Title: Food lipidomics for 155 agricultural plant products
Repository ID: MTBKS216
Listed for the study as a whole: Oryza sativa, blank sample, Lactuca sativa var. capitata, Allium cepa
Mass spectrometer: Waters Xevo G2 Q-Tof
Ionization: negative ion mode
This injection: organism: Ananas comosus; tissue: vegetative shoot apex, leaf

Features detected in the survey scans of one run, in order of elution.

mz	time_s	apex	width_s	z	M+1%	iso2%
206.975	3	3.5e2	2	-	-	-
178.979	3	5.3e2	2	-	-	-
263.890	3	3.8e2	2	-	-	-
199.806	4	6.3e2	3	-	-	-
261.891	4	2.8e2	2	-	-	-
134.033	4	2.0e2	2	-	-	-
210.949	4	5.4e2	2	-	-	-
252.995	4	2.6e2	2	-	-	-
191.019	4	2.4e2	8	-	-	-
189.859	5	2.7e2	2	-	-	-
339.916	5	1.9e2	3	-	-	-
107.024	5	4.2e2	3	-	-	-
142.881	5	2.2e2	2	-	-	-
141.868	5	7.2e2	1	-	-	-
116.022	5	3.6e2	2	-	-	-
299.866	6	3.3e2	2	-	-	-
322.716	7	5.0e2	2	-	-	-
100.936	7	3.4e2	5	-	-	-
102.944	7	4.7e2	1	-	-	-
125.876	7	2.6e2	2	-	-	-
297.870	8	3.7e2	2	-	-	-
187.860	8	4.4e2	5	-	-	-
318.715	8	3.8e2	1	-	-	-
168.886	9	2.7e2	5	-	-	-
161.846	9	2.5e2	2	-	-	-
168.891	9	5.7e2	2	-	-	-
180.842	10	7.4e2	4	-	-	-
199.805	10	4.8e2	2	-	-	-
134.866	10	3.6e2	3	-	-	-
137.009	10	3.4e2	2	-	-	-
121.041	11	5.3e2	2	-	-	-
257.818	11	4.2e2	4	-	-	-
210.950	11	6.8e2	3	-	-	-
160.842	11	4.1e2	4	-	-	-
187.943	11	2.3e2	3	-	-	-
143.867	11	2.0e2	1	-	-	-
255.826	11	5.6e2	2	-	-	-
125.875	12	4.3e2	4	-	-	-
256.955	12	2.5e2	3	-	-	-
187.861	12	7.3e2	2	-	-	-
